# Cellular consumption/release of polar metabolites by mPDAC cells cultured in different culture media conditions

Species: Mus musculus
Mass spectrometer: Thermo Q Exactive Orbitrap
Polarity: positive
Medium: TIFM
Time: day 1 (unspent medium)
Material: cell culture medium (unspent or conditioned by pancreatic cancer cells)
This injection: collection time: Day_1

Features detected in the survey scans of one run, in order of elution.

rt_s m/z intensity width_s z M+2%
460 94.785 4.1e4 8 - -
462 356.219 6.3e5 13 1 -
462 329.175 4.3e5 10 - -
462 76.094 3.0e5 12 - -
462 162.051 2.5e5 12 - -
462 212.106 2.1e5 13 - -
462 455.422 2.1e5 13 1 -
462 212.085 2.0e5 17 - -
462 315.159 1.5e5 17 - -
462 212.087 1.3e5 17 - -
462 243.120 1.0e5 13 - -
462 195.089 9.9e4 22 - -
462 157.170 9.6e4 36 - -
462 254.126 9.6e4 12 - -
462 212.128 9.2e4 22 - -
462 268.015 8.9e4 10 - -
462 142.087 8.7e4 24 - -
462 335.041 8.6e4 6 - -
462 616.177 8.2e4 11 - -
462 253.123 7.5e4 10 - -
462 205.905 7.1e4 14 - -
462 125.108 5.9e4 24 - -
462 246.134 5.9e4 36 - -
462 232.191 5.7e4 22 - -
462 648.463 5.2e4 24 - -
462 312.403 4.9e4 11 - -
462 138.067 4.7e4 26 - -
462 134.118 4.4e4 31 - -
463 223.158 2.9e5 91 - -
463 196.064 2.4e5 16 - -
463 212.105 1.9e5 16 - -
463 360.199 1.2e5 11 - -
463 202.043 1.1e5 13 - -
463 164.130 9.6e4 14 - -
463 228.124 9.5e4 25 - -
463 242.159 8.1e4 23 - -
463 416.216 6.7e4 52 - -
463 151.087 6.3e4 13 - -
463 104.427 5.9e4 11 - -
463 119.328 4.7e4 11 - -
463 93.018 3.8e4 8 - -
464 118.083 6.2e5 5 - -
464 118.092 4.3e5 14 - -
464 250.115 2.4e5 10 - -
464 204.107 1.8e5 10 - -
464 265.102 1.6e5 17 - -
464 118.070 1.6e5 10 - -
464 118.102 1.4e5 12 - -
464 411.286 1.1e5 8 - -
464 168.069 8.6e4 22 - -
464 212.109 8.0e4 16 - -
464 82.048 7.9e4 11 - -
464 865.308 7.9e4 12 - -
464 209.154 7.0e4 44 - -
464 98.817 5.7e4 7 - -
464 196.081 5.5e4 14 - -
464 167.082 5.3e4 12 - -
464 278.212 5.0e4 10 - -
464 231.125 4.6e4 17 - -
464 395.815 3.9e4 12 - -
465 118.076 4.2e5 5 - -
465 300.244 1.7e5 17 - -
465 104.075 1.1e5 11 - -
465 118.123 9.4e4 5 - -
465 273.101 8.3e4 11 - -
465 172.110 5.5e4 10 - -
465 199.170 5.0e4 12 - -
465 158.118 4.8e4 10 - -
465 144.066 4.3e4 6 - -
465 424.364 4.3e4 7 - -
466 175.023 2.3e5 12 - -
466 753.793 7.6e4 20 - -
466 218.987 7.3e4 7 - -
466 174.149 6.9e4 53 - -
466 265.152 5.7e4 10 - -
466 388.343 5.7e4 7 - -
466 118.122 5.4e4 12 - -
466 142.117 5.4e4 10 - -
466 246.171 4.8e4 11 - -
466 256.176 3.8e4 7 - -
468 197.005 1.2e5 12 - -
468 153.041 1.1e5 11 - -
468 226.108 8.4e4 29 - -
468 203.103 6.3e4 12 - -
468 266.075 5.7e4 5 - -
468 79.990 4.7e4 6 - -
468 294.207 4.0e4 6 - -
469 216.050 1.2e5 8 - -
469 134.091 9.2e4 6 - -
469 91.114 7.4e4 10 - -
469 292.118 6.7e4 10 - -
469 159.158 5.6e4 7 - -
470 152.102 3.5e5 13 - -
470 132.068 2.0e5 13 - -
470 226.181 1.2e5 62 - -
470 175.072 1.1e5 8 - -
471 322.911 1.2e5 65 - -
471 197.054 7.1e4 6 - -
471 76.076 7.0e4 40 - -
472 284.100 4.2e5 17 - -
